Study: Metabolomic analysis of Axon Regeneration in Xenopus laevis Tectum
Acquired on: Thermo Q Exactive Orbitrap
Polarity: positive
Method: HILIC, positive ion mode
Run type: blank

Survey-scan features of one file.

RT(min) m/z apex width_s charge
11.12 284.3300 3.1e5 7 1
11.12 83.0607 2.9e5 4 -
11.12 111.0916 1.4e5 5 1
11.12 208.0386 1.3e5 7 1
11.12 79.9901 1.1e5 4 -
11.12 97.0762 8.7e4 3 -
11.12 106.0457 8.2e4 3 -
11.12 227.0330 7.2e4 7 -
11.12 86.0967 6.1e4 4 -
11.15 313.1972 1.1e5 8 1
11.15 255.1557 1.1e5 8 1
11.15 217.1039 6.9e4 7 -
11.15 215.1247 5.6e4 8 -
11.26 83.0607 1.8e5 3 -
11.26 79.9901 8.5e4 4 -
11.26 97.0762 4.9e4 3 -
11.26 106.0457 4.6e4 3 -
11.29 284.3301 3.0e5 4 1
11.29 208.0387 1.6e5 3 -
11.29 273.1662 1.4e5 4 1
11.29 313.1973 1.2e5 4 1
11.29 255.1557 1.0e5 3 1
11.29 111.0917 8.6e4 5 -
11.29 144.9817 7.0e4 5 -
11.29 167.0123 6.1e4 4 -
11.29 227.0331 5.9e4 4 -
11.29 125.1071 4.4e4 4 1
11.32 113.1073 1.3e5 3 -
11.37 83.0607 1.8e5 3 -
11.37 79.9901 1.3e5 3 -
11.37 111.0916 1.3e5 4 1
11.37 97.0762 7.1e4 3 -
11.37 86.0967 7.0e4 3 -
11.37 74.0717 5.7e4 3 -
11.37 105.1104 5.4e4 3 -
11.37 106.0457 5.4e4 3 -
11.37 102.1278 4.5e4 3 -
11.38 273.1661 1.8e5 5 1
11.38 313.1972 1.4e5 5 1
11.38 255.1556 1.3e5 4 1
11.38 144.9817 9.6e4 4 1
11.38 215.1246 6.9e4 4 1
11.38 167.0122 5.0e4 2 -
11.41 284.3300 3.7e5 5 1
11.41 208.0386 1.7e5 5 -
11.41 125.1071 6.0e4 5 1
11.41 227.0330 5.6e4 5 -
11.47 74.0969 9.6e4 5 -
11.51 284.3301 3.5e5 3 1
11.51 273.1662 1.8e5 3 1
11.51 102.0915 1.5e5 3 1
11.51 313.1973 1.4e5 3 1
11.51 255.1557 1.3e5 3 1
11.51 208.0387 1.2e5 3 -
11.51 83.0608 1.0e5 3 1
11.51 111.0917 1.0e5 3 -
11.51 144.9817 7.9e4 6 1
11.51 215.1247 6.0e4 3 1
11.51 79.9901 6.0e4 3 -
11.51 125.1071 5.8e4 3 -
11.51 167.0123 5.2e4 4 -
11.51 227.0331 5.1e4 3 -
11.51 196.2054 4.9e4 3 -
11.63 74.0969 2.2e5 3 -
11.63 273.1661 2.0e5 3 1
11.63 105.0424 1.8e5 3 -
11.63 104.1071 1.6e5 5 -
11.63 313.1973 1.6e5 3 1
11.63 208.0386 1.3e5 3 1
11.63 255.1557 1.1e5 3 1
11.63 111.0917 1.1e5 3 -
11.63 217.1039 9.3e4 2 -
11.63 196.2053 8.1e4 4 -
11.63 125.1071 6.9e4 3 1
11.63 279.0922 5.9e4 3 1
11.63 167.0122 4.6e4 3 -
11.63 102.0915 4.4e4 5 -
11.64 113.1073 2.9e5 4 1
11.64 215.1246 4.7e4 3 1
11.67 74.0969 1.9e5 3 -
11.69 83.0607 2.9e5 3 1
11.69 111.0916 2.8e5 3 1
11.69 97.0761 1.8e5 3 1
11.69 86.0967 1.5e5 3 -
11.69 105.1103 1.2e5 3 -
11.69 79.9900 1.2e5 3 -
11.69 255.1555 1.1e5 3 1
11.69 95.0605 1.0e5 4 -
11.69 74.0717 9.6e4 3 -
11.69 75.1002 9.2e4 3 -
11.69 102.1278 9.0e4 3 1
11.69 106.0456 8.9e4 3 -
11.69 208.0385 8.6e4 3 -
11.69 217.1038 8.2e4 3 1
11.69 125.1071 7.1e4 3 -
11.69 100.1122 6.9e4 3 -
11.69 88.1123 6.8e4 3 -
11.69 114.1105 5.9e4 3 -
11.69 81.0451 5.9e4 4 -
11.69 215.1246 5.7e4 5 1
11.69 85.0763 5.2e4 3 -
11.69 167.0121 4.8e4 3 -
11.69 168.1125 4.5e4 2 -
11.75 144.9817 1.2e5 12 -
11.75 146.9798 5.5e4 12 1
11.80 74.0968 3.9e5 5 -
11.81 105.0421 7.9e4 6 -
11.82 74.0968 2.4e5 3 -
11.84 83.0607 2.7e5 3 1
11.84 273.1661 1.8e5 4 -
11.84 97.0762 1.6e5 3 1
11.84 86.0967 1.4e5 3 1
11.84 313.1972 1.2e5 9 -
11.84 105.1103 1.2e5 3 -
11.84 95.0605 1.2e5 3 -
11.84 75.1002 1.1e5 3 -
11.84 79.9901 1.0e5 2 -
11.84 255.1556 1.0e5 3 1
11.84 102.1278 9.8e4 3 1
11.84 74.0717 8.4e4 3 -
11.84 196.2053 8.3e4 13 1
11.84 100.1122 7.7e4 3 1
11.84 106.0457 7.3e4 3 -
11.84 208.0385 7.0e4 3 -
11.84 88.1123 6.7e4 3 -
11.84 125.1071 6.5e4 7 -
11.84 279.0922 6.4e4 12 1
11.84 182.1898 6.1e4 16 1
11.84 215.1246 5.0e4 3 -
11.84 81.0451 5.0e4 3 -
11.84 114.1106 4.7e4 3 -
11.84 308.2419 4.7e4 10 -
11.94 105.0424 1.4e5 3 -
11.94 102.0915 9.1e4 3 -
11.95 104.1070 2.8e5 3 -
11.95 273.1661 1.9e5 4 1
11.95 313.1972 1.3e5 5 1
11.95 111.0916 1.2e5 5 1
11.95 255.1556 1.1e5 2 1
11.95 215.1247 8.3e4 3 1
11.95 125.1071 6.1e4 4 1
11.95 182.1898 5.5e4 5 -
11.95 208.0386 5.4e4 2 -
11.95 308.2419 4.8e4 6 1
11.97 113.1072 3.2e5 2 1
11.99 83.0607 2.3e5 5 1
11.99 86.0967 1.5e5 3 -
11.99 79.9901 1.2e5 4 -
11.99 279.0922 1.1e5 5 1
11.99 102.1278 7.6e4 5 -
11.99 88.1123 7.3e4 3 -
11.99 97.0762 7.1e4 5 -
11.99 74.0717 7.0e4 4 -
11.99 352.1810 6.7e4 5 -
11.99 100.1122 5.8e4 5 1
11.99 304.2986 5.7e4 5 -
11.99 324.1499 5.4e4 5 -
12.07 144.9817 1.2e5 6 -
12.08 86.0967 2.2e5 3 1
12.08 111.0916 1.6e5 3 1
12.08 102.1278 1.2e5 3 1
12.08 75.1002 1.2e5 3 -
12.08 88.1123 1.1e5 3 -
12.08 97.0762 1.1e5 3 1
12.08 95.0605 9.0e4 3 -
12.08 79.9901 8.7e4 3 -
12.08 298.3092 8.4e4 3 1
12.08 256.2988 8.1e4 3 1
12.08 255.1556 8.1e4 3 1
12.08 74.0717 7.8e4 3 -
12.08 100.1122 7.6e4 3 1
12.08 332.3298 6.9e4 3 1
12.08 304.2986 6.5e4 3 1
12.08 215.1246 6.2e4 3 -
12.08 282.3144 6.0e4 3 1
12.08 81.0451 5.2e4 3 -
12.08 300.3249 4.6e4 3 1
12.15 74.0969 2.5e5 4 -
12.18 273.1661 2.2e5 3 1
12.18 313.1972 1.4e5 3 1
12.18 255.1556 1.4e5 3 1
12.18 279.0922 1.3e5 4 1
12.18 215.1246 1.1e5 3 1
12.18 217.1039 1.1e5 3 1
12.18 332.3298 8.7e4 4 1
12.18 298.3092 8.6e4 4 1
12.18 352.1810 8.0e4 4 1
12.18 256.2988 7.8e4 4 1
12.18 125.1071 6.1e4 3 1
12.18 282.3144 5.8e4 5 1
12.18 337.1449 5.7e4 3 1
12.18 250.2003 5.3e4 4 1
12.18 261.1298 5.2e4 3 -
12.18 208.0386 4.8e4 2 1
12.18 300.3249 4.8e4 4 1
12.18 222.1691 4.6e4 3 -
12.19 83.0607 2.1e5 3 1
12.19 86.0967 1.7e5 3 1
12.19 102.1278 1.1e5 3 1
12.19 111.0916 1.0e5 2 1
12.19 105.1104 9.8e4 2 -
12.19 88.1123 9.5e4 3 -
12.19 79.9901 8.5e4 2 -
12.19 75.1002 8.4e4 2 -
12.19 304.2986 6.7e4 4 1
12.19 100.1122 6.6e4 3 -
12.19 97.0762 6.4e4 2 -
12.19 324.1498 5.3e4 4 1
12.19 74.0717 4.9e4 2 -
12.19 106.0457 4.7e4 3 -
12.26 104.1071 2.1e5 4 -
12.27 273.1660 3.4e5 3 1
12.27 279.0921 2.4e5 4 1
12.27 255.1556 1.7e5 3 1
12.27 313.1971 1.7e5 3 1
12.27 217.1038 1.6e5 3 1
12.27 215.1246 1.5e5 3 1
12.27 352.1809 1.5e5 3 1
12.27 196.2053 9.5e4 4 1
12.27 337.1449 8.5e4 3 1
12.27 250.2002 8.3e4 3 1
12.27 125.1070 7.9e4 4 -
12.27 261.1298 7.2e4 3 -
12.27 308.2418 6.6e4 4 1
12.27 353.1439 5.3e4 4 1
12.27 263.0878 5.3e4 4 1
12.27 331.2077 4.7e4 4 1
12.27 305.1557 4.6e4 4 1
12.27 240.1796 4.5e4 3 -
12.28 105.0423 3.5e5 3 -
12.28 298.3092 1.5e5 3 1
12.28 332.3297 1.3e5 3 1
12.28 256.2988 1.3e5 3 1
12.28 111.0916 1.2e5 3 1
12.28 304.2985 1.1e5 3 1
12.28 282.3143 1.1e5 3 1
12.28 324.1498 8.6e4 4 1
12.28 300.3248 8.2e4 3 1
12.28 222.1691 6.4e4 3 1
12.28 182.1897 6.4e4 3 -
12.28 118.1225 5.6e4 3 -
12.28 208.0385 5.4e4 3 -
12.28 130.1587 5.3e4 4 -
12.28 167.1537 5.0e4 4 -
12.30 102.1278 1.3e5 3 -
12.30 95.0605 1.0e5 3 -
12.35 86.0967 2.4e5 3 1
12.35 83.0607 2.2e5 3 1
12.35 88.1123 1.3e5 3 -
12.35 102.1278 1.1e5 3 1
12.35 79.9901 9.3e4 3 -
12.35 255.1556 7.3e4 3 -
12.35 100.1122 6.1e4 3 -
12.35 97.0762 5.4e4 3 -
12.42 113.1073 3.1e5 7 -
12.42 86.0967 1.5e5 3 -
12.42 83.0607 1.2e5 3 -
12.42 88.1124 8.7e4 3 -
12.42 102.1278 7.5e4 3 -
12.42 105.1104 6.8e4 3 -
12.42 75.1002 6.2e4 3 -
12.42 100.1122 4.6e4 2 -
12.47 273.1661 3.0e5 3 1
12.47 279.0923 2.3e5 3 1
12.47 86.0967 1.9e5 3 -
12.47 298.3093 1.9e5 3 1
12.47 352.1810 1.8e5 3 1
12.47 332.3298 1.7e5 3 1
12.47 144.9817 1.6e5 6 1
12.47 313.1972 1.6e5 3 1
12.47 83.0607 1.5e5 3 -
12.47 256.2988 1.5e5 3 1
12.47 217.1039 1.5e5 3 1
12.47 282.3144 1.4e5 3 1
12.47 304.2986 1.4e5 3 1
12.47 255.1556 1.4e5 3 1
12.47 215.1247 1.4e5 3 1
12.47 88.1124 1.2e5 3 -
12.47 324.1499 1.1e5 3 1
12.47 105.1104 9.4e4 3 -
12.47 300.3249 9.3e4 3 1
12.47 111.0916 9.1e4 3 1
12.47 337.1450 8.9e4 3 1
12.47 196.2053 8.0e4 3 1
12.47 167.1537 7.6e4 3 1
12.47 118.1225 7.3e4 3 1
12.47 125.1071 6.1e4 3 1
12.47 261.1299 6.1e4 3 1
12.47 250.2003 6.1e4 3 1
12.47 79.9901 5.8e4 3 -
12.47 203.1747 5.8e4 3 1
12.47 222.1692 5.8e4 3 1
12.47 182.1898 5.7e4 3 1
12.47 308.2419 5.5e4 3 1
12.47 263.0879 5.4e4 3 1
12.47 353.1440 5.4e4 3 1
12.47 130.1587 5.3e4 3 1
12.47 146.1171 5.0e4 3 1
12.47 360.3610 4.8e4 3 1
12.47 100.1122 4.7e4 3 -
12.47 305.1558 4.6e4 3 1
12.54 83.0607 1.5e5 3 -
12.54 88.1123 1.2e5 3 -
12.54 105.1104 1.1e5 3 -
12.54 102.1278 9.5e4 3 -
12.54 75.1002 8.3e4 3 -
12.54 79.9901 7.1e4 3 -
12.54 95.0605 4.6e4 3 -
12.58 74.0968 3.8e5 3 -
12.58 273.1660 2.7e5 6 1
12.58 279.0921 2.4e5 6 1
12.58 298.3092 2.1e5 7 1
12.58 332.3297 1.8e5 6 1
12.58 352.1809 1.8e5 6 1
12.58 215.1246 1.5e5 3 1
12.58 282.3143 1.5e5 7 1
12.58 256.2987 1.5e5 6 1
12.58 217.1038 1.4e5 6 1
12.58 255.1555 1.4e5 5 1
12.58 304.2985 1.4e5 6 1
12.58 313.1971 1.4e5 6 1
12.58 300.3248 1.0e5 6 1
12.58 337.1448 9.8e4 6 1
12.58 167.1537 8.0e4 6 1
12.58 118.1225 6.8e4 6 -
12.58 203.1747 6.7e4 7 1
12.58 263.0878 6.5e4 6 1
12.58 261.1297 6.3e4 6 1
12.58 125.1070 5.8e4 6 1
12.58 250.2002 5.4e4 6 1
12.58 353.1438 5.4e4 6 1
12.58 360.3608 5.0e4 6 1
12.58 146.1170 5.0e4 6 -
12.58 305.1557 4.8e4 6 1
12.58 130.1587 4.6e4 8 -
12.58 226.9505 4.5e4 5 -
12.59 74.0969 3.4e5 5 -
12.60 86.0967 3.2e5 3 1
12.60 79.9901 7.9e4 4 -
12.60 95.0605 7.6e4 4 -
12.60 106.0456 6.2e4 4 -
12.61 75.1002 1.6e5 5 -
12.61 111.0916 1.0e5 8 1
12.61 81.0451 4.5e4 4 -
12.63 88.1123 3.1e5 4 1
12.63 105.1103 2.4e5 3 1
12.63 97.0761 7.2e4 4 -
12.63 74.0717 5.8e4 3 -
12.63 106.0862 4.4e4 6 -
12.68 273.1661 3.7e5 3 1
12.68 298.3093 3.2e5 3 1
12.68 279.0922 2.9e5 3 1
12.68 332.3298 2.8e5 3 1
12.68 256.2988 2.6e5 3 1
12.68 282.3144 2.4e5 3 1
12.68 304.2986 2.4e5 3 1
12.68 74.0969 2.3e5 4 -
12.68 352.1811 1.9e5 3 1
12.68 217.1039 1.9e5 3 1
12.68 313.1972 1.7e5 3 1
12.68 300.3249 1.6e5 3 1
12.68 167.1537 1.3e5 3 1
12.68 255.1556 1.3e5 3 -
12.68 324.1499 1.2e5 3 1
12.68 215.1246 1.0e5 3 1
12.68 337.1450 9.6e4 3 1
12.68 118.1225 9.1e4 3 1
12.68 263.0879 9.1e4 3 1
12.68 261.1298 8.7e4 3 1
12.68 353.1439 8.4e4 3 1
12.68 196.2053 7.6e4 4 1
12.68 146.1171 7.5e4 3 1
12.68 360.3609 7.3e4 3 1
12.68 305.1558 6.6e4 3 -
12.68 111.0916 6.4e4 4 -
12.68 125.1071 6.3e4 3 -
12.68 130.1587 5.8e4 3 1
12.68 203.1747 5.8e4 4 1
12.68 182.1898 5.7e4 4 -
12.68 331.2077 5.5e4 3 1
12.68 296.2936 5.0e4 3 1
12.68 308.2419 4.9e4 4 1
12.68 277.1130 4.6e4 3 1
12.70 144.9817 2.1e5 4 1
12.71 83.0608 1.0e5 3 -
12.71 86.0968 9.2e4 3 -
12.71 102.1279 7.1e4 4 -
12.71 88.1124 5.4e4 4 1
12.74 104.1071 3.8e5 5 -
12.78 104.1071 2.3e5 4 -
12.84 74.0968 3.1e5 3 -
12.84 273.1661 2.4e5 3 1
12.84 217.1039 1.2e5 2 1
12.84 313.1972 1.2e5 3 1
12.84 255.1556 9.8e4 3 1
12.84 215.1246 8.3e4 5 1
12.84 337.1449 7.7e4 5 1
12.84 261.1299 5.8e4 3 1
12.84 125.1071 4.7e4 6 1
12.84 305.1558 4.5e4 3 1
